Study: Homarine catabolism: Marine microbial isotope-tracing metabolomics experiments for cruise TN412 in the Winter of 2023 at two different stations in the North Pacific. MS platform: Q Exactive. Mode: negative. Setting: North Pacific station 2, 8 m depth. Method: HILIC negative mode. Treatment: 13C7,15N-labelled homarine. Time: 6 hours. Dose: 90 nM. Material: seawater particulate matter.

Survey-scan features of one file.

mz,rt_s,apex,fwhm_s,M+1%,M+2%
199.061,138,7.0e4,6,-,-
169.051,138,6.2e4,13,-,-
199.073,138,4.5e4,8,-,-
151.039,138,4.1e4,15,-,-
101.060,139,4.3e5,5,-,-
233.103,139,2.1e5,5,-,-
115.039,139,4.9e4,10,-,-
148.112,139,4.6e4,23,-,-
654.787,140,5.4e4,34,-,-
96.987,141,1.6e5,52,-,-
209.045,143,1.3e5,11,-,-
119.060,143,1.3e5,7,-,-
118.941,143,7.1e4,7,-,-
180.958,143,4.5e4,29,-,-
121.059,143,4.4e4,26,-,-
122.035,144,2.4e5,12,-,-
61.017,144,1.8e5,18,-,-
139.050,144,7.5e4,8,-,-
96.008,144,6.8e4,8,-,-
137.046,144,6.6e4,14,-,-
150.030,144,5.5e4,17,-,-
243.100,144,5.0e4,11,-,-
140.965,144,4.8e4,28,-,-
125.071,144,4.1e4,14,-,-
123.019,144,5.2e4,24,-,-
178.062,144,4.4e4,10,-,-
206.046,145,9.9e4,128,-,-
265.130,145,8.2e4,7,-,-
176.082,145,6.4e4,11,-,-
74.993,145,5.7e4,37,-,-
272.019,146,7.2e4,101,-,-
114.935,146,6.1e4,17,-,-
170.996,146,5.3e4,87,-,-
93.017,146,5.1e4,6,-,-
453.850,146,4.5e4,20,-,-
303.903,146,4.3e4,7,-,-
473.283,146,4.2e4,22,-,-
196.062,148,6.0e4,10,-,-
250.037,148,4.1e4,23,-,-
94.029,151,1.3e5,17,-,-
230.105,152,4.4e4,16,-,-
115.039,152,4.4e4,22,-,-
95.975,153,4.4e4,30,-,-
101.023,153,4.3e4,17,-,-
771.743,154,5.9e4,28,-,-
90.970,154,4.9e4,44,-,-
162.902,155,5.2e4,9,-,-
199.073,155,5.0e4,13,-,-
122.035,157,3.9e5,6,-,-
108.019,157,2.1e5,20,-,-
97.040,157,2.0e5,10,-,-
84.019,157,9.0e4,12,-,-
94.040,157,8.5e4,5,-,-
109.051,157,7.0e4,10,-,-
94.004,157,6.0e4,18,-,-
112.051,157,5.9e4,8,-,-
123.019,157,5.3e4,4,-,-
117.020,157,5.3e4,12,-,-
143.035,157,4.9e4,12,-,-
112.039,157,4.8e4,22,-,-
61.017,158,2.9e5,17,-,-
76.987,159,1.5e5,13,-,-
484.851,161,5.5e4,35,-,-
87.008,163,4.6e4,14,-,-
401.370,164,4.1e4,7,-,-
187.073,165,5.0e4,15,-,-
150.030,165,4.5e4,11,-,-
123.019,165,4.3e4,9,-,-
148.112,165,4.2e4,11,-,-
61.017,173,2.0e5,6,-,-
116.933,174,6.7e4,16,-,-
339.904,174,4.9e4,18,-,-
239.140,174,4.6e4,20,-,-
337.906,175,9.4e4,16,-,-
211.912,175,6.0e4,8,-,-
61.017,176,4.1e5,8,-,-
473.283,176,4.6e4,28,-,-
453.851,176,4.5e4,19,-,-
348.388,177,5.3e4,38,-,-
112.039,177,4.1e4,9,-,-
212.236,177,4.1e4,8,-,-
114.935,178,1.2e5,12,-,-
401.370,178,4.8e4,8,-,-
93.045,178,4.3e4,14,-,-
76.003,178,4.2e4,7,-,-
61.036,179,8.4e4,60,-,-
237.089,179,6.7e4,8,-,-
200.057,179,5.9e4,12,-,-
138.030,179,4.9e4,20,-,-
85.040,179,4.9e4,12,-,-
110.024,179,4.7e4,23,-,-
143.035,179,4.5e4,6,-,-
122.035,180,2.7e5,7,-,-
121.059,180,4.8e4,4,-,-
71.013,181,4.8e4,41,-,-
215.009,182,5.7e4,66,-,-
314.900,184,5.6e4,29,-,-
176.082,184,5.6e4,16,-,-
189.089,184,4.2e4,17,-,-
108.045,184,4.1e4,21,-,-
115.050,185,4.5e4,6,-,-
311.169,186,5.3e4,7,-,-
187.073,186,4.4e4,17,-,-
526.829,186,4.2e4,7,-,-
117.020,186,4.1e4,8,-,-
124.990,188,1.0e5,10,-,-
61.027,188,5.8e4,6,-,-
125.035,189,1.5e5,26,-,-
90.970,190,4.8e4,10,-,-
109.941,191,5.0e4,7,-,-
154.061,191,4.3e4,13,-,-
143.035,193,4.0e4,6,-,-
140.977,194,1.8e5,55,-,-
738.759,194,7.0e4,32,-,-
685.776,194,5.5e4,20,-,-
93.045,194,5.4e4,10,-,-
61.027,196,7.4e4,13,-,-
166.062,196,4.5e4,13,-,-
211.912,196,4.2e4,13,-,-
121.029,197,2.5e5,47,-,-
122.035,199,2.8e5,16,-,-
185.083,199,1.1e5,10,-,-
114.935,199,8.8e4,5,-,-
61.027,199,7.3e4,13,-,-
209.045,199,6.2e4,16,-,-
205.073,199,6.2e4,6,-,-
191.057,199,5.6e4,19,-,-
377.983,199,5.5e4,39,-,-
119.035,199,5.4e4,23,-,-
149.054,199,5.3e4,9,-,-
125.071,199,5.0e4,5,-,-
172.070,199,4.6e4,10,-,-
93.028,199,4.5e4,18,-,-
189.089,199,4.4e4,5,-,-
110.024,199,4.2e4,9,-,-
74.992,200,5.2e4,32,-,-
401.871,200,4.8e4,43,-,-
325.184,200,4.5e4,5,-,-
178.026,201,7.3e4,30,-,-
182.012,201,7.0e4,20,-,-
146.024,201,4.9e4,8,-,-
129.055,201,4.9e4,55,-,-
115.075,202,1.6e5,88,-,-
314.900,202,4.6e4,20,-,-
123.067,202,9.3e4,37,-,-
199.170,202,5.0e4,23,-,-
171.138,202,4.7e4,22,-,-
160.070,202,4.1e4,14,-,-
211.278,204,4.7e4,13,-,-
61.005,206,4.7e4,5,-,-
187.081,207,4.3e4,14,-,-
224.094,207,4.2e4,10,-,-
61.001,208,2.4e5,14,-,-
119.060,209,1.8e5,28,-,-
176.082,209,6.9e4,34,-,-
172.051,209,5.0e4,13,-,-
227.105,209,4.9e4,13,-,-
238.128,209,4.8e4,6,-,-
242.105,209,4.7e4,11,-,-
127.050,210,7.0e4,24,-,-
165.041,210,4.3e4,14,-,-
665.779,211,7.2e4,7,-,-
312.914,212,4.1e4,6,-,-
169.051,213,8.1e4,9,-,-
139.062,213,5.1e4,9,-,-
189.089,213,4.5e4,12,-,-
199.170,213,4.4e4,13,-,-
119.035,213,4.1e4,14,-,-
212.017,213,4.1e4,31,-,-
114.935,213,7.6e4,23,-,-
293.176,213,4.7e4,29,-,-
146.024,213,4.6e4,13,-,-
122.035,214,3.3e5,18,-,-
213.089,214,1.6e5,14,-,-
216.089,214,1.2e5,34,-,-
204.089,214,9.2e4,14,-,-
164.046,214,8.3e4,14,-,-
146.054,214,8.0e4,35,-,-
109.051,214,8.0e4,30,-,-
188.057,214,7.9e4,43,-,-
199.073,214,7.7e4,14,-,-
143.035,214,6.8e4,21,-,-
166.062,214,6.7e4,6,-,-
146.046,214,6.6e4,17,-,-
237.089,214,6.2e4,62,-,-
61.027,214,6.0e4,18,-,-
255.100,214,5.6e4,12,-,-
147.056,214,5.6e4,13,-,-
229.084,214,5.6e4,19,-,-
218.105,214,5.4e4,15,-,-
93.019,214,5.3e4,17,-,-
137.071,214,5.1e4,17,-,-
76.003,214,4.7e4,14,-,-
251.105,214,4.3e4,9,-,-
109.941,214,4.2e4,16,-,-
131.043,214,4.1e4,14,-,-
179.057,214,4.1e4,6,-,-
187.062,215,1.3e5,33,-,-
147.030,216,6.5e4,19,-,-
61.017,217,2.5e5,6,-,-
63.991,219,4.1e4,15,-,-
473.283,220,4.8e4,16,-,-
171.138,221,5.2e4,28,-,-
151.039,221,4.4e4,15,-,-
133.991,222,2.3e5,15,-,-
89.023,222,5.9e4,40,-,-
771.743,223,4.3e4,7,-,-
295.907,223,4.1e4,16,-,-
401.370,223,4.1e4,13,-,-
150.066,224,4.7e5,40,-,-
66.009,224,4.0e5,6,-,-
111.055,224,3.8e5,30,-,-
110.035,224,3.8e5,6,-,-
65.997,224,3.5e5,30,-,-
138.066,224,2.8e5,6,-,-
67.029,224,2.3e5,20,-,-
76.987,224,2.0e5,6,-,-
108.019,224,2.0e5,5,-,-
99.019,224,1.9e5,19,-,-
69.008,224,1.8e5,5,-,-
114.019,224,1.6e5,15,-,-
100.039,224,1.2e5,5,-,-
123.067,224,1.1e5,5,-,-
94.040,224,1.0e5,5,-,-
98.035,224,9.4e4,37,-,-
113.035,224,7.8e4,14,-,-
155.036,224,5.7e4,23,-,-
148.112,224,5.0e4,16,-,-
187.081,224,4.6e4,13,-,-
115.050,224,4.5e4,42,-,-
179.057,224,4.1e4,20,-,-
559.815,224,7.9e4,33,-,-
453.850,225,4.4e4,13,-,-
61.001,226,4.0e5,84,-,-
685.776,226,6.0e4,8,-,-
212.017,226,4.1e4,16,-,-
87.008,227,5.3e4,50,-,-
112.985,227,4.5e4,13,-,-
250.036,228,4.4e4,6,-,-
174.067,229,8.6e4,19,-,-
119.048,229,5.9e4,14,-,-
122.035,230,4.7e5,13,-,-
157.051,230,4.5e5,15,12,-
159.067,230,4.3e5,12,-,-
171.067,230,4.3e5,14,-,-
124.051,230,4.1e5,37,-,-
186.078,230,4.0e5,12,-,-
90.009,230,3.9e5,10,-,-
93.033,230,3.4e5,50,-,-
172.062,230,3.1e5,8,-,-
162.067,230,2.7e5,13,-,-
173.083,230,2.7e5,11,-,-
177.078,230,2.6e5,40,-,-
175.062,230,2.5e5,15,-,-
116.024,230,2.5e5,10,-,-
121.040,230,2.4e5,19,-,-
93.008,230,2.4e5,9,-,-
135.067,230,2.4e5,20,-,-
189.078,230,2.4e5,14,-,-
149.046,230,2.4e5,12,-,-
144.056,230,2.3e5,15,-,-
108.056,230,2.3e5,15,-,-
134.071,230,2.3e5,28,-,-
161.082,230,2.0e5,14,-,-
160.051,230,1.9e5,8,-,-
202.073,230,1.9e5,9,-,-
89.013,230,1.8e5,11,-,-
148.062,230,1.8e5,4,-,-
174.078,230,1.8e5,11,-,-
198.078,230,1.8e5,51,-,-
162.078,230,1.7e5,17,-,-
161.046,230,1.7e5,13,-,-
158.046,230,1.7e5,4,-,-
173.046,230,1.5e5,10,-,-
184.062,230,1.5e5,12,-,-
119.024,230,1.5e5,11,-,-
160.062,230,1.4e5,14,-,-
146.035,230,1.4e5,12,-,-
200.094,230,1.3e5,14,-,-
213.089,230,1.3e5,11,-,-
201.078,230,1.3e5,8,-,-
190.073,230,1.3e5,17,-,-
165.077,230,1.2e5,28,-,-
225.089,230,1.2e5,14,-,-
104.024,230,1.2e5,10,-,-
210.078,230,1.2e5,11,-,-
117.020,230,1.2e5,14,-,-
158.072,230,1.2e5,9,-,-
187.073,230,1.1e5,7,-,-
185.083,230,1.1e5,14,-,-
188.094,230,1.1e5,11,-,-
147.030,230,1.1e5,5,-,-
156.056,230,1.1e5,13,-,-
135.030,230,1.1e5,12,-,-
191.093,230,1.0e5,20,-,-
149.082,230,9.9e4,5,-,-
146.046,230,9.9e4,11,-,-
228.089,230,9.9e4,9,-,-
196.062,230,9.3e4,5,-,-
143.035,230,9.1e4,16,-,-
151.062,230,9.1e4,12,-,-
119.035,230,9.1e4,16,-,-
191.057,230,9.0e4,4,-,-
183.067,230,8.9e4,13,-,-
159.030,230,8.8e4,7,-,-
95.060,230,8.7e4,4,-,-
123.019,230,8.2e4,10,-,-
243.100,230,8.1e4,13,-,-
230.105,230,7.9e4,35,-,-
218.105,230,7.7e4,20,-,-
137.046,230,7.7e4,25,-,-
178.062,230,7.6e4,13,-,-
176.057,230,7.3e4,12,-,-
178.073,230,7.3e4,10,-,-
227.105,230,6.9e4,13,-,-
150.030,230,6.7e4,36,-,-
200.057,230,6.7e4,61,-,-
139.050,230,6.7e4,29,-,-
201.089,230,6.6e4,17,-,-
239.105,230,6.4e4,18,-,-
211.073,230,5.9e4,16,-,-
158.035,230,5.7e4,7,-,-
164.057,230,5.6e4,19,-,-
205.073,230,5.4e4,7,-,-
189.089,230,5.2e4,17,-,-
151.050,230,5.1e4,16,-,-
224.094,230,5.1e4,7,-,-
110.024,230,5.1e4,35,-,-
110.071,230,4.2e4,25,-,-
193.073,230,4.1e4,16,-,-
84.950,231,1.2e5,70,-,-
152.046,231,9.9e4,27,-,-
94.040,231,9.4e4,16,-,-
203.093,232,8.2e4,15,-,-
114.935,232,7.8e4,48,-,-
96.044,232,7.0e4,12,-,-
108.032,232,4.2e4,6,-,-
61.027,233,7.1e4,17,-,-
314.900,233,4.8e4,10,-,-
112.039,233,4.4e4,14,-,-
142.040,234,9.3e4,16,-,-
115.029,234,9.0e4,11,-,-
131.043,234,4.7e4,11,-,-
95.024,235,3.9e5,19,-,-
96.056,235,3.1e5,32,-,-
97.040,235,2.2e5,29,-,-
135.055,235,1.7e5,14,-,-
84.019,235,1.4e5,12,-,-
164.082,235,1.1e5,26,-,-
79.029,235,1.1e5,19,-,-
117.045,235,7.8e4,13,-,-
94.004,235,7.1e4,28,-,-
85.040,235,7.0e4,14,-,-
97.003,235,5.8e4,10,-,-
172.070,235,5.5e4,16,-,-
112.051,235,5.4e4,25,-,-
99.055,235,4.8e4,27,-,-
199.062,235,4.3e4,18,-,-
139.062,235,4.2e4,9,-,-
137.071,236,7.0e4,8,-,-
138.030,236,6.9e4,28,-,-
137.054,236,5.0e4,9,-,-
63.991,237,4.5e4,13,-,-
80.916,238,4.6e4,15,-,-
146.024,239,4.3e4,43,-,-
85.028,240,2.8e5,34,-,-
61.017,240,2.4e5,9,-,-
136.990,240,9.5e4,10,-,-
337.906,240,5.1e4,13,-,-
738.759,242,4.4e4,8,-,-
131.060,242,4.1e4,8,-,-
93.045,243,1.9e5,32,-,-
95.975,244,4.1e4,28,-,-
137.035,246,2.7e5,34,-,-
61.036,246,7.7e4,20,-,-
124.001,248,4.6e4,6,-,-
61.002,249,2.9e5,7,-,-
61.027,249,7.9e4,50,-,-
166.062,249,7.6e4,8,-,-
176.057,249,4.9e4,17,-,-
107.060,249,4.4e4,11,-,-
229.935,249,4.4e4,14,-,-
93.028,250,4.5e4,17,-,-
127.050,251,7.2e4,33,-,-
97.040,252,2.2e5,6,-,-
76.987,252,2.2e5,8,-,-
125.071,252,6.9e4,58,-,-
213.089,254,1.1e5,10,-,-
134.059,254,9.0e4,11,-,-
191.093,254,8.4e4,15,-,-
76.003,254,6.3e4,11,-,-
119.048,254,4.4e4,5,-,-
61.017,255,1.9e5,13,-,-
139.050,255,7.0e4,21,-,-
96.008,255,6.8e4,10,-,-
377.983,255,4.8e4,47,-,-
214.081,256,1.6e5,248,-,-
119.060,256,1.5e5,14,-,-
104.024,256,9.7e4,9,-,-
210.078,256,9.0e4,13,-,-
